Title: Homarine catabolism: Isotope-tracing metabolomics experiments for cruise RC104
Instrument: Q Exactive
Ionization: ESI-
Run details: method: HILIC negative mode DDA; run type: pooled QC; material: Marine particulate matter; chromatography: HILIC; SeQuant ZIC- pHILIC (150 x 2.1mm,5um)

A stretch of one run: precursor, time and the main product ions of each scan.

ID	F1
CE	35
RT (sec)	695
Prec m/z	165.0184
mz;Rel. Int.
75.0076;105
79.9563;34
82.0399;57
90.9702;493
121.0284;999
149.0087;96
153.9711;63
165.0189;137
END

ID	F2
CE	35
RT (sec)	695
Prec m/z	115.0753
mz;Rel. Int.
59.0126;54
71.0126;999
71.0491;141
73.0395;70
74.9926;199
97.9301;52
115.0753;569
END

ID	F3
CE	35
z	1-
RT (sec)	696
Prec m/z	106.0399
mz;Rel. Int.
59.9953;31
64.0181;115
65.0133;147
79.0290;6
87.9243;5
102.9221;7
103.9190;15
106.0399;999
END

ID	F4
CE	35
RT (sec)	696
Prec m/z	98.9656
mz;Rel. Int.
51.1874;716
51.8201;762
56.9149;751
58.2967;781
63.8167;664
65.2916;738
66.2694;999
93.4805;774
END

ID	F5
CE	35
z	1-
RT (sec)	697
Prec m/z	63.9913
mz;Rel. Int.
63.9613;23
63.9914;999
63.9995;131
END

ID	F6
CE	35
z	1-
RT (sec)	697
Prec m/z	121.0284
mz;Rel. Int.
55.9174;64
61.9873;81
65.9974;243
93.0333;436
94.9917;358
95.0322;67
115.8542;69
121.0283;999
END

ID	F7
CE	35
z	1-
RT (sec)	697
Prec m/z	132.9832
mz;Rel. Int.
65.0134;7
67.0289;10
74.9926;86
82.0398;7
84.0097;5
91.0291;15
92.0240;6
92.0324;7
93.0001;63
103.9189;5
105.9527;5
106.0399;18
129.8289;5
132.9834;999
END

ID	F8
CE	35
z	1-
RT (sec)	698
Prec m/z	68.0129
mz;Rel. Int.
50.0024;346
50.9267;10
51.9252;11
52.5604;10
60.4333;10
65.9973;31
66.0418;13
68.0130;999
END

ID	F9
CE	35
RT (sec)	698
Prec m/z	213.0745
mz;Rel. Int.
63.9612;99
64.9691;210
65.9685;15
66.9648;9
92.0494;32
93.0527;34
136.0428;27
137.0464;17
141.0006;37
142.0043;48
146.0966;10
147.0999;76
148.1123;16
149.1156;115
156.0115;15
157.0153;21
213.0780;999
END

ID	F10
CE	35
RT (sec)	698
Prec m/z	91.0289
mz;Rel. Int.
50.0024;255
59.9661;114
74.9896;886
91.0290;999
END

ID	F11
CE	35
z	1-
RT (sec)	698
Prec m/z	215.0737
mz;Rel. Int.
65.9570;112
66.9649;218
74.9926;37
92.0494;20
93.0527;37
132.9833;19
138.0387;19
139.0419;24
142.9964;36
143.9998;49
144.0080;52
147.0999;79
148.9610;372
149.1156;130
174.9405;95
188.9539;31
192.9511;72
215.0737;999
END

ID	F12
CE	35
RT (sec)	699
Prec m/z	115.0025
mz;Rel. Int.
59.0126;55
71.0126;999
71.0490;123
73.0395;80
74.9926;225
97.0283;30
97.9300;64
115.0023;49
END

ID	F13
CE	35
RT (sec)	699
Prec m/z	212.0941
mz;Rel. Int.
63.9612;444
64.9690;999
92.0493;285
93.0334;35
134.0273;33
136.0428;224
141.0006;406
146.0966;363
148.1123;558
156.0116;186
END

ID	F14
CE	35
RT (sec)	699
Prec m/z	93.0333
mz;Rel. Int.
50.8971;7
52.8994;7
56.0769;8
65.0134;41
65.0385;14
65.9974;11
72.0754;8
73.0102;61
74.9896;31
90.9702;41
93.0334;999
END

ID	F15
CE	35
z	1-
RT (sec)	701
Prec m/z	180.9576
mz;Rel. Int.
74.9926;999
75.9934;21
78.9579;25
80.9156;41
140.9647;434
158.9754;149
180.9574;28
END

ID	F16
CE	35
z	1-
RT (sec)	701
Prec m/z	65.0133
mz;Rel. Int.
64.0055;18
64.9691;19
64.9885;6
65.0133;999
END

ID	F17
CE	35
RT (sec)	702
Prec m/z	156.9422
mz;Rel. Int.
65.0133;20
74.9926;85
90.9702;999
92.0494;28
93.0528;146
130.0401;42
133.9841;37
156.9426;63
END

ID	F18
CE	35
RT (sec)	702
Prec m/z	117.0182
mz;Rel. Int.
73.0283;999
90.0086;77
90.9702;40
99.0075;87
99.9247;393
117.0183;205
END

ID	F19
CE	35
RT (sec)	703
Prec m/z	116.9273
mz;Rel. Int.
73.0283;489
90.0086;17
90.9701;13
99.0076;39
99.9246;206
116.9275;999
END

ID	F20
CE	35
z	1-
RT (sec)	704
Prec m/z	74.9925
mz;Rel. Int.
59.9661;7
74.9926;999
END

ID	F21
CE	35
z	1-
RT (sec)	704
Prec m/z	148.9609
mz;Rel. Int.
74.9926;616
75.9934;14
90.9701;16
148.9610;999
END

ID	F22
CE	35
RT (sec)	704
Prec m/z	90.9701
mz;Rel. Int.
50.0024;8
62.9071;6
66.0255;5
68.8867;5
69.0903;6
71.0972;6
74.9896;78
90.9702;999
END

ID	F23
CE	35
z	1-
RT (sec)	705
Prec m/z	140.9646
mz;Rel. Int.
63.9613;56
74.9926;999
75.9934;22
END

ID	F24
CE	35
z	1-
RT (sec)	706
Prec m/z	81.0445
mz;Rel. Int.
64.0180;40
65.0133;199
81.0446;999
END

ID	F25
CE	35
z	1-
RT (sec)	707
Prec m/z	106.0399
mz;Rel. Int.
59.9953;24
64.0181;115
65.0133;157
79.0290;9
87.9241;9
102.9223;9
103.9191;18
106.0400;999
END

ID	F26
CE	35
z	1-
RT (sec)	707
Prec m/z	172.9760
mz;Rel. Int.
59.0126;30
65.0133;41
74.9926;426
76.9688;35
85.0647;26
90.9702;346
91.0289;27
94.9794;27
111.0441;55
111.0805;20
119.0241;29
129.0548;177
132.0558;72
132.9834;812
133.9839;20
146.0352;44
154.9466;999
172.9762;739
END

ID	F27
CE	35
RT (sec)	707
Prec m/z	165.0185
mz;Rel. Int.
82.0399;26
90.9702;252
121.0284;999
149.0088;43
165.0188;105
END

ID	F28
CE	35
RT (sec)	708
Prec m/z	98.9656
mz;Rel. Int.
81.9994;998
82.9531;999
END

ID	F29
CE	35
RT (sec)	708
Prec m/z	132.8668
mz;Rel. Int.
65.0133;30
71.9269;6
74.9926;106
82.0398;12
90.0095;6
91.0289;30
92.0323;7
93.0002;80
106.0399;25
125.0350;7
132.8669;999
END

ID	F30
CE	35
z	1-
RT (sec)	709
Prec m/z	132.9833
mz;Rel. Int.
65.0133;20
67.0290;7
73.0490;6
74.9926;92
79.0742;6
91.0289;23
92.0324;6
93.0002;72
106.0399;16
132.9833;999
END

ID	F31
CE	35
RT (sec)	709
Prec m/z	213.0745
mz;Rel. Int.
63.9613;98
64.9691;200
65.9685;16
66.9649;10
92.0494;32
93.0527;31
136.0429;27
137.0464;17
141.0006;34
142.0042;45
146.0965;11
147.0999;74
148.1122;16
149.1156;121
156.0116;13
157.0155;20
213.0781;999
END

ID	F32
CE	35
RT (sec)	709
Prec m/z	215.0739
mz;Rel. Int.
65.9570;94
66.9649;225
74.9926;31
92.0495;27
93.0527;34
132.9834;23
138.0385;20
142.9964;30
143.9998;50
144.0081;52
147.0999;80
148.9610;395
149.1156;129
159.0109;23
174.9404;103
188.9543;33
192.9511;76
215.0737;999
END

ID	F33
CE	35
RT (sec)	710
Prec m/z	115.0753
mz;Rel. Int.
51.0764;40
59.0127;42
61.8872;40
71.0126;676
71.0491;205
73.0395;113
74.9926;362
115.0753;999
END

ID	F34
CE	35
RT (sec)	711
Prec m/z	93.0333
mz;Rel. Int.
50.9647;7
52.0132;6
65.0133;43
65.0385;17
65.9973;23
73.0103;62
74.9896;25
76.9865;10
90.9702;29
93.0334;999
END

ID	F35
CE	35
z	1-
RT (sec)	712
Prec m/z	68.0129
mz;Rel. Int.
50.0024;381
52.9595;9
65.9974;44
68.0130;999
END

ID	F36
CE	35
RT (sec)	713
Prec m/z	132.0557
mz;Rel. Int.
56.9151;38
58.0286;50
60.0791;36
61.9979;38
64.0180;44
65.0133;145
67.0290;666
69.0047;37
74.9926;223
77.0132;45
81.0446;170
90.0338;48
91.0290;999
93.0002;89
105.0448;345
132.0557;790
END

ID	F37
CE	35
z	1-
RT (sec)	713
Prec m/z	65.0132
mz;Rel. Int.
64.0055;22
64.9691;25
65.0133;999
END

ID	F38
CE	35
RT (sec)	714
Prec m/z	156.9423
mz;Rel. Int.
74.9926;74
90.9702;999
92.0494;26
93.0527;133
130.0400;45
133.9841;28
156.9425;55
END

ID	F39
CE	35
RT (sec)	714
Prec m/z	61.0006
mz;Rel. Int.
60.9919;999
END

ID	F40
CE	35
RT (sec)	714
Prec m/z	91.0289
mz;Rel. Int.
50.0024;240
66.0078;62
74.9896;828
78.9847;72
91.0290;999
END

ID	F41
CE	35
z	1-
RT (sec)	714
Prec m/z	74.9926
mz;Rel. Int.
59.9661;7
74.9926;999
END

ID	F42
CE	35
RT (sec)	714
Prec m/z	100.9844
mz;Rel. Int.
56.9946;202
58.0286;263
60.9919;135
68.9628;85
71.9961;111
74.9926;999
END

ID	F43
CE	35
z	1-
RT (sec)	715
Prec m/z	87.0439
mz;Rel. Int.
50.9933;41
64.9690;45
68.9773;44
71.8855;53
87.0439;999
END

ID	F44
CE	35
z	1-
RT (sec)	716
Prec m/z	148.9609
mz;Rel. Int.
74.9926;572
75.9934;16
148.9610;999
END

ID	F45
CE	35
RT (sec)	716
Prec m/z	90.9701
mz;Rel. Int.
50.0024;24
59.9661;10
74.9896;77
90.9702;999
END

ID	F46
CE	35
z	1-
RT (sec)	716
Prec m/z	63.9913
mz;Rel. Int.
62.9962;6
63.9613;28
63.9914;999
63.9995;128
END

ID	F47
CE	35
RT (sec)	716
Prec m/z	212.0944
mz;Rel. Int.
63.9612;452
64.9691;999
92.0494;270
93.0334;37
134.0271;32
136.0428;221
141.0006;383
146.0966;355
148.1123;586
156.0116;192
END

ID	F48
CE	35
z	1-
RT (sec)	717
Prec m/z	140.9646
mz;Rel. Int.
63.9613;55
74.9926;999
75.9934;28
END

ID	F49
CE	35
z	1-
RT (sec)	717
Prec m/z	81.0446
mz;Rel. Int.
64.0181;42
65.0133;176
81.0446;999
END

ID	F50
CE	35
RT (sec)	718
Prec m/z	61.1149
mz;Rel. Int.
60.9919;999
END

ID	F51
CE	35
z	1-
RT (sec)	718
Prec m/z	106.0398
mz;Rel. Int.
59.9953;37
64.0181;119
65.0133;147
72.9846;9
102.9222;16
103.9190;25
106.0399;999
END

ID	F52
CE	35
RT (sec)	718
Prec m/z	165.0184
mz;Rel. Int.
79.9562;22
82.0399;52
90.9702;406
121.0284;999
149.0087;71
165.0188;114
END

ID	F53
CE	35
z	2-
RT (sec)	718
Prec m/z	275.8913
mz;Rel. Int.
209.9506;112
220.9223;160
223.9326;141
236.9223;521
237.4229;106
245.9280;83
249.9121;999
249.9276;132
249.9664;176
250.4124;214
253.4155;80
253.9133;101
257.9612;76
262.4193;103
262.9022;189
262.9180;102
271.9060;230
429.8539;75
END

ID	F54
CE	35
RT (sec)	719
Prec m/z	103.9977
mz;Rel. Int.
60.0079;999
75.0472;296
101.8734;306
END

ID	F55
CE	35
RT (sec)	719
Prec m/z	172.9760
mz;Rel. Int.
57.0334;38
59.0126;36
65.0132;28
74.9926;510
76.9688;27
85.0647;50
90.9702;441
91.0290;25
111.0439;69
111.0804;40
119.0241;25
129.0547;197
132.0556;43
132.9833;999
133.9841;34
154.9466;766
154.9579;128
172.9761;985
END

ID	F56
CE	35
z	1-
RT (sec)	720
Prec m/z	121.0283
mz;Rel. Int.
61.9871;93
65.9973;190
75.0182;72
83.0809;66
93.0334;460
94.0287;79
94.9920;380
121.0284;999
END

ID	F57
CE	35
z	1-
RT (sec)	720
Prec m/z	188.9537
mz;Rel. Int.
74.9926;145
90.9702;52
132.9833;63
148.9610;999
149.9619;23
174.9405;94
188.9537;108
END

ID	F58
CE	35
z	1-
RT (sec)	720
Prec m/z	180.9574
mz;Rel. Int.
74.9926;999
140.9646;519
158.9754;165
180.9575;48
END

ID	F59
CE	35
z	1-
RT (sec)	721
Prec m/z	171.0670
mz;Rel. Int.
65.0133;259
78.9579;59
81.0447;64
83.0493;62
89.0135;178
96.9342;52
96.9591;99
105.0447;191
106.0399;62
111.9882;53
127.0393;69
127.0755;229
129.0449;73
129.9987;422
130.0402;123
144.0556;311
148.9611;251
171.0669;999
END

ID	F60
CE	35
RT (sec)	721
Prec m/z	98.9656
mz;Rel. Int.
69.0585;748
72.0193;999
72.0727;795
END

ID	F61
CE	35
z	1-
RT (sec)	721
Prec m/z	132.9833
mz;Rel. Int.
52.9745;5
56.0733;6
65.0133;19
69.0918;5
74.9926;90
82.0398;7
91.0289;17
93.0001;82
106.0399;18
106.1120;5
132.9833;999
END

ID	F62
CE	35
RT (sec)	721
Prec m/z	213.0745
mz;Rel. Int.
63.9613;95
64.9691;205
65.9685;15
66.9649;9
92.0494;28
93.0527;34
136.0428;24
137.0466;14
141.0006;37
142.0042;42
146.0967;10
147.1000;74
148.1122;17
149.1156;118
156.0116;13
157.0153;22
213.0781;999
END

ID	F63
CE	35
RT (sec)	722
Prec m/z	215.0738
mz;Rel. Int.
65.9571;111
66.9649;206
74.9926;37
92.0493;21
93.0528;45
132.9832;29
138.0387;31
139.0420;20
142.9964;39
143.9999;46
144.0080;50
147.1001;84
148.9610;409
149.1156;133
174.9406;89
188.9541;42
192.9513;72
215.0738;999
END

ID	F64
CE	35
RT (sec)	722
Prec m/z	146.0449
mz;Rel. Int.
61.9872;62
75.0601;26
81.0446;33
85.0283;999
90.0048;22
102.0550;151
105.0447;33
110.1444;24
118.8749;22
146.0450;83
END

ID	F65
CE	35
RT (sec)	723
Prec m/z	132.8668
mz;Rel. Int.
65.0133;36
67.0290;13
74.9895;23
74.9926;121
82.0399;14
91.0290;32
92.0324;17
93.0002;93
106.0399;30
132.8669;999
END

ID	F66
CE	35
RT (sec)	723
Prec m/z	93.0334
mz;Rel. Int.
65.0133;57
65.0385;9
65.9973;24
66.0167;8
66.0336;8
73.0103;59
74.9896;27
90.9701;25
93.0334;999
END

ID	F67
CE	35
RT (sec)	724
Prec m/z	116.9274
mz;Rel. Int.
73.0283;416
90.0086;45
90.9701;20
99.0077;38
99.9247;208
116.9275;999
END

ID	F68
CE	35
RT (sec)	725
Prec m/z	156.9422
mz;Rel. Int.
74.9926;79
90.9702;999
92.0494;26
93.0527;137
130.0401;52
133.9841;30
156.9424;59
END

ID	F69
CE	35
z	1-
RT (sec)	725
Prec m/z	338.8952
mz;Rel. Int.
61.9872;39
117.0510;33
206.9522;40
218.1986;73
218.2116;93
246.9455;57
256.8903;67
256.9471;68
272.9245;529
273.8136;35
277.9066;53
298.9035;206
303.8874;107
312.9170;424
316.9138;118
325.8907;35
330.9290;36
338.8958;999
END

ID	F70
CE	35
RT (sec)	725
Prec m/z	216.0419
mz;Rel. Int.
66.9649;139
67.9612;111
68.9640;111
68.9691;125
74.9926;205
75.9934;85
133.9842;106
144.0082;999
145.0005;63
148.1124;78
148.9611;84
149.9618;671
150.1190;109
150.9586;205
175.9418;245
176.9384;62
189.9548;77
193.9520;143
END

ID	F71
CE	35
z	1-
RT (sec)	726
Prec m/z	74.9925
mz;Rel. Int.
59.9661;6
74.9926;999
END

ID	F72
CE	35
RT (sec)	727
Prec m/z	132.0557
mz;Rel. Int.
64.0181;82
65.0134;150
65.9860;68
66.0793;92
67.0290;777
74.9927;257
81.0446;195
91.0290;999
93.0001;176
104.0112;60
105.0447;248
109.0555;68
109.9737;61
127.8561;62
132.0558;918
END

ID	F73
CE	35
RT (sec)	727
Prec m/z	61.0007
mz;Rel. Int.
60.9919;999
END

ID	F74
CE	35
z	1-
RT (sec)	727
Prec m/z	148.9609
mz;Rel. Int.
74.9926;582
75.9934;20
90.9701;20
148.9610;999
END
